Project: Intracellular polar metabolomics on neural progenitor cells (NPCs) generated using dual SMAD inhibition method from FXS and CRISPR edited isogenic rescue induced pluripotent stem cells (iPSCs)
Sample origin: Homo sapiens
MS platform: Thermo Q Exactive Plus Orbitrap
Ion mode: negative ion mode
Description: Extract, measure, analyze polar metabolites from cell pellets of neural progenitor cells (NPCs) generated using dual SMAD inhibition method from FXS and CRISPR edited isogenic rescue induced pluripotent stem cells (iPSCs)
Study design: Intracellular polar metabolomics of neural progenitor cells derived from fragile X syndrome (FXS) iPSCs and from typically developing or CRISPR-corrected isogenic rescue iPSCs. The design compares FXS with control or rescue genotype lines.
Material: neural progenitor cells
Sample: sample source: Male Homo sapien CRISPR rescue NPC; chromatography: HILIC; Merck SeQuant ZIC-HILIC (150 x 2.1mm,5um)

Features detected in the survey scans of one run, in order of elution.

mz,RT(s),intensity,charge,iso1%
383.123,408,2.5e5,1,17
89.013,408,1.2e5,-,-
95.060,408,1.2e5,-,-
157.030,408,9.2e4,-,-
125.071,408,9.2e4,-,-
134.051,410,3.6e5,-,-
391.155,410,1.4e5,-,-
144.037,410,9.5e4,-,-
155.946,411,4.6e5,-,-
110.975,411,2.2e5,-,-
94.976,411,1.6e5,-,-
146.024,411,1.1e5,-,-
145.061,411,1.1e5,-,-
259.130,411,1.0e5,-,-
193.050,411,9.1e4,-,-
134.051,412,3.1e5,-,-
222.044,412,1.8e5,-,-
129.031,414,8.8e5,-,-
90.970,414,2.8e5,-,-
119.024,414,2.6e5,-,-
76.003,414,1.7e5,-,-
205.159,414,1.4e5,-,-
149.071,414,9.8e4,-,-
213.077,414,9.2e4,-,-
245.043,414,9.0e4,-,-
121.051,415,1.0e6,-,-
120.056,415,9.1e5,-,-
157.051,415,8.9e5,-,-
171.067,415,8.3e5,-,-
105.045,415,6.9e5,-,-
120.065,415,6.0e5,-,-
147.067,415,5.6e5,-,-
175.062,415,5.1e5,-,-
172.062,415,4.4e5,-,-
162.066,415,4.2e5,-,-
144.056,415,3.7e5,-,-
146.071,415,3.7e5,-,-
160.051,415,3.6e5,-,-
146.035,415,3.4e5,-,-
177.077,415,3.3e5,-,-
213.089,415,3.0e5,-,-
116.024,415,2.9e5,-,-
201.077,415,2.7e5,-,-
166.017,415,2.6e5,-,-
228.089,415,2.4e5,-,-
133.040,415,2.3e5,-,-
164.046,415,2.1e5,-,-
204.088,415,2.0e5,-,-
185.082,415,2.0e5,-,-
200.093,415,1.9e5,-,-
166.061,415,1.9e5,-,-
188.057,415,1.8e5,-,-
156.056,415,1.8e5,-,-
123.019,415,1.7e5,-,-
212.093,415,1.7e5,-,-
191.093,415,1.6e5,-,-
191.057,415,1.6e5,-,-
169.050,415,1.6e5,-,-
161.082,415,1.6e5,-,-
226.073,415,1.6e5,-,-
148.014,415,1.5e5,-,-
174.066,415,1.5e5,-,-
203.093,415,1.4e5,-,-
158.035,415,1.4e5,-,-
211.073,415,1.4e5,-,-
178.061,415,1.4e5,-,-
229.084,415,1.3e5,-,-
205.072,415,1.3e5,-,-
135.066,415,1.3e5,-,-
146.054,415,1.3e5,-,-
185.046,415,1.2e5,-,-
149.035,415,1.2e5,-,-
241.084,415,1.2e5,-,-
142.040,415,1.2e5,-,-
155.035,415,1.2e5,-,-
199.073,415,1.1e5,-,-
132.019,415,1.1e5,-,-
133.996,415,1.1e5,-,-
178.072,415,1.1e5,-,-
189.040,415,1.0e5,-,-
203.056,415,1.0e5,-,-
188.093,415,1.0e5,-,-
126.018,415,1.0e5,-,-
140.045,415,9.9e4,-,-
234.099,415,8.9e4,-,-
96.976,417,9.2e5,-,-
174.954,417,7.7e5,-,-
156.943,417,3.4e5,-,-
174.961,417,2.1e5,-,-
232.028,417,1.3e5,-,-
111.044,417,1.1e5,-,-
114.935,417,1.1e5,-,-
163.049,417,1.1e5,-,-
102.018,417,9.6e4,-,-
179.082,417,9.6e4,-,-
253.086,417,1.6e5,1,8
134.041,418,2.8e5,-,-
132.029,419,9.7e4,-,-
204.066,419,9.0e4,-,-
162.041,419,8.8e4,-,-
134.051,421,2.9e5,-,-
209.030,421,1.6e5,-,-
81.033,421,9.1e4,-,-
162.055,421,8.9e4,-,-
206.030,422,4.8e5,-,-
134.017,422,1.1e5,-,-
175.024,424,1.5e5,-,-
369.099,424,1.3e5,1,15
78.958,424,1.1e5,-,-
180.033,424,9.3e4,-,-
157.086,424,9.2e4,-,-
135.023,425,1.8e5,-,-
165.018,425,1.8e5,-,-
119.060,425,1.7e5,-,-
94.976,425,1.5e5,-,-
96.055,425,1.5e5,-,-
191.093,425,1.2e5,-,-
211.073,425,1.2e5,-,-
89.013,425,1.1e5,-,-
171.102,425,1.0e5,-,-
137.986,425,1.0e5,-,-
153.030,425,1.0e5,-,-
245.114,425,9.8e4,-,-
94.990,425,9.6e4,-,-
155.035,425,9.3e4,-,-
91.029,427,9.9e5,-,-
148.051,427,8.6e5,-,-
92.024,427,8.6e5,-,-
134.035,427,7.0e5,-,-
122.035,427,6.8e5,-,-
136.050,427,6.0e5,-,-
159.067,427,5.8e5,-,-
82.040,427,5.6e5,-,-
108.019,427,4.4e5,-,-
124.050,427,4.3e5,-,-
110.035,427,4.0e5,-,-
95.024,427,3.3e5,-,-
94.003,427,2.6e5,-,-
158.046,427,2.2e5,-,-
116.024,427,2.0e5,-,-
108.055,427,2.0e5,-,-
134.071,427,2.0e5,-,-
96.008,427,1.9e5,-,-
148.990,427,1.9e5,-,-
152.045,427,1.8e5,-,-
120.019,427,1.7e5,-,-
161.082,427,1.6e5,-,-
150.030,427,1.6e5,-,-
141.066,427,1.5e5,-,-
123.019,427,1.5e5,-,-
164.082,427,1.5e5,-,-
162.077,427,1.3e5,-,-
98.035,427,1.3e5,-,-
158.035,427,1.2e5,-,-
203.093,427,1.2e5,-,-
178.050,427,1.2e5,-,-
177.040,427,1.0e5,-,-
149.035,427,8.8e4,-,-
200.056,428,2.1e5,-,-
95.013,428,1.9e5,-,-
308.995,428,1.6e5,-,-
361.007,428,1.4e5,1,11
378.134,428,1.2e5,-,-
221.012,428,1.1e5,-,-
215.093,428,9.8e4,-,-
176.046,428,9.6e4,-,-
334.992,428,8.8e4,-,-
327.057,428,4.2e5,1,15
386.973,428,1.8e5,1,14
403.556,429,3.6e5,2,30
74.992,429,2.9e5,-,-
808.120,429,1.8e5,-,-
239.003,429,1.6e5,-,-
315.094,429,1.5e5,-,-
94.982,429,1.5e5,-,-
290.088,430,3.4e5,1,11
323.079,430,2.4e5,1,11
383.114,430,8.9e4,-,-
80.964,431,7.5e5,-,-
367.105,431,1.8e5,1,13
146.024,431,1.0e5,-,-
154.086,431,9.6e4,-,-
123.901,432,2.8e5,-,-
196.074,432,2.3e5,-,-
102.026,432,1.0e5,-,-
155.009,432,1.0e5,-,-
134.041,434,2.9e5,-,-
125.899,434,1.1e5,-,-
180.059,434,1.0e5,-,-
137.035,435,2.8e5,-,-
119.024,435,2.2e5,-,-
164.046,435,1.8e5,-,-
135.066,435,1.2e5,-,-
178.061,435,1.1e5,-,-
211.001,437,2.6e5,-,-
258.982,437,2.0e5,-,-
255.822,437,5.0e5,-,-
257.819,437,4.7e5,-,-
259.816,437,1.5e5,-,-
297.823,437,9.6e4,-,-
134.052,438,2.6e5,-,-
260.980,438,1.9e5,-,-
197.092,438,1.2e5,-,-
272.944,438,5.6e5,1,6
330.862,438,1.7e5,1,10
270.946,439,5.0e5,1,10
134.041,439,2.5e5,-,-
172.829,439,1.5e5,-,-
94.992,439,9.5e4,-,-
134.864,441,7.5e5,-,-
254.882,441,4.2e5,-,-
252.884,441,3.1e5,-,-
167.835,441,2.7e5,-,-
168.835,441,1.6e5,-,-
201.801,441,1.5e5,-,-
303.002,441,1.5e5,-,-
120.011,441,1.2e5,-,-
209.989,441,1.2e5,-,-
168.066,441,9.9e4,-,-
144.029,441,9.9e4,-,-
169.833,442,3.1e5,-,-
170.832,442,2.5e5,-,-
164.835,442,1.6e5,-,-
124.987,442,1.6e5,-,-
171.831,442,1.5e5,-,-
283.030,442,1.4e5,-,-
307.067,442,1.1e5,-,-
209.030,442,1.1e5,-,-
130.956,442,1.0e5,-,-
127.003,442,1.0e5,-,-
161.008,442,9.4e4,-,-
92.927,444,7.6e5,-,-
136.862,444,3.4e5,-,-
293.176,444,3.3e5,-,-
305.045,444,2.7e5,1,11
163.024,444,2.2e5,-,-
191.056,444,2.0e5,-,-
325.095,444,1.3e5,-,-
257.939,444,1.3e5,-,-
328.169,444,1.2e5,1,16
170.023,444,1.2e5,-,-
226.984,444,1.2e5,-,-
260.998,444,4.1e5,-,-
239.003,444,1.3e5,-,-
134.893,445,6.1e5,-,-
262.996,445,4.8e5,1,4
371.137,445,3.8e5,1,29
167.836,445,1.7e5,-,-
158.071,445,1.4e5,-,-
259.059,445,1.2e5,-,-
192.051,445,1.1e5,-,-
242.104,445,1.1e5,-,-
130.013,445,9.5e4,-,-
293.055,445,8.8e4,-,-
163.839,447,7.5e5,-,-
165.836,447,7.4e5,-,-
166.834,447,5.7e5,-,-
168.831,447,2.8e5,-,-
138.874,447,1.6e5,-,-
370.140,447,9.8e4,-,-
230.904,447,9.5e4,-,-
363.023,448,7.8e5,1,13
362.027,448,2.3e5,-,-
418.112,448,2.0e5,-,-
112.922,448,1.8e5,-,-
267.035,448,2.2e5,-,-
295.026,449,1.7e5,-,-
441.000,449,1.4e5,-,-
136.876,449,1.2e5,-,-
223.028,449,1.0e5,-,-
152.883,449,9.9e4,-,-
168.066,449,9.1e4,-,-
148.051,451,9.2e5,-,-
136.050,451,6.4e5,-,-
91.029,451,6.3e5,-,-
118.040,451,6.0e5,-,-
107.024,451,4.5e5,-,-
189.077,451,4.1e5,-,-
146.035,451,3.6e5,-,-
217.037,451,3.0e5,-,-
144.056,451,2.9e5,-,-
217.039,451,2.6e5,-,-
116.024,451,2.4e5,-,-
110.925,451,2.3e5,-,-
210.078,451,2.1e5,-,-
123.019,451,2.0e5,-,-
161.082,451,2.0e5,-,-
150.030,451,2.0e5,-,-
119.024,451,1.9e5,-,-
139.050,451,1.8e5,-,-
138.030,451,1.8e5,-,-
217.057,451,1.7e5,-,-
200.093,451,1.5e5,-,-
174.066,451,1.3e5,-,-
156.056,451,1.2e5,-,-
219.034,451,9.6e4,-,-
121.051,452,8.2e5,-,-
406.902,452,7.6e5,1,23
157.051,452,7.4e5,-,-
246.057,452,7.0e5,1,10
134.035,452,6.7e5,-,-
122.035,452,6.5e5,-,-
134.882,452,6.5e5,-,-
159.067,452,5.4e5,-,-
124.050,452,4.6e5,-,-
219.051,452,3.7e5,-,-
108.019,452,3.0e5,-,-
177.077,452,2.5e5,-,-
133.040,452,2.0e5,-,-
152.045,452,1.9e5,-,-
281.036,452,1.5e5,-,-
211.072,452,1.5e5,-,-
120.019,452,1.3e5,-,-
138.066,452,1.3e5,-,-
212.093,452,1.3e5,-,-
96.008,452,1.3e5,-,-
204.088,452,1.1e5,-,-
162.077,452,9.5e4,-,-
185.046,452,9.1e4,-,-
377.086,453,7.9e5,-,-
320.092,453,3.5e5,1,19
146.866,454,6.6e5,-,-
78.958,454,3.4e5,-,-
305.067,454,2.8e5,-,-
207.068,454,2.6e5,-,-
190.892,454,1.2e5,-,-
192.889,454,1.1e5,-,-
260.918,454,1.1e5,-,-
348.888,454,1.4e5,-,-
96.921,455,2.7e5,-,-
344.077,455,1.5e5,-,-
294.888,455,1.3e5,-,-
484.880,455,9.8e4,-,-
379.082,455,2.5e5,1,15
348.087,455,1.3e5,-,-
508.813,455,9.5e4,1,38
378.088,455,8.9e4,-,-
306.077,457,6.6e5,1,12
370.869,457,6.4e5,1,26
144.869,457,5.6e5,-,-
279.039,457,4.2e5,1,15
199.019,457,3.8e5,-,-
346.891,457,3.7e5,1,16
126.935,457,3.2e5,-,-
248.054,457,3.0e5,-,-
121.032,457,2.9e5,-,-
196.064,457,2.5e5,-,-
148.863,457,2.4e5,-,-
311.902,457,2.4e5,-,-
270.898,457,2.3e5,-,-
399.144,457,2.0e5,-,-
430.836,457,1.8e5,1,27
293.891,457,1.7e5,-,-
442.867,457,1.6e5,1,36
312.899,457,1.5e5,-,-
134.016,457,1.3e5,-,-
197.957,457,1.2e5,-,-
137.939,457,1.1e5,-,-
231.098,457,1.0e5,-,-
333.915,457,9.2e4,-,-
364.889,457,9.3e5,1,23
292.892,457,8.5e5,-,-
234.921,457,6.8e5,-,-
326.065,457,4.4e5,-,-
346.879,457,2.8e5,1,26
329.923,457,2.5e5,-,-
269.901,457,1.1e5,-,-
197.022,458,1.0e6,-,-
287.912,458,8.8e5,1,15
105.018,458,8.0e5,-,-
268.901,458,5.3e5,-,-
198.954,458,4.6e5,-,-
257.925,458,3.1e5,-,-
321.049,458,3.0e5,1,11
234.002,458,2.4e5,-,-
290.906,458,2.2e5,-,-
259.921,458,2.0e5,1,8
245.125,458,1.6e5,-,-
243.044,458,1.6e5,-,-
396.865,458,1.5e5,1,21
137.071,458,1.5e5,-,-
156.029,458,1.3e5,-,-
252.941,458,1.3e5,-,-
277.931,458,1.3e5,-,-
248.071,458,1.1e5,-,-
312.908,458,9.5e5,1,25
276.932,458,6.3e5,-,-
336.899,458,4.9e5,1,26
344.110,458,1.8e5,-,-
275.935,458,1.6e5,-,-
328.062,458,1.4e5,1,14
119.034,459,8.8e5,-,-
130.035,459,3.9e5,-,-
132.041,459,3.1e5,-,-
128.932,459,2.9e5,-,-
143.047,459,2.9e5,-,-
212.928,459,2.7e5,-,-
311.912,459,2.2e5,-,-
152.034,459,1.8e5,-,-
244.023,459,1.7e5,-,-
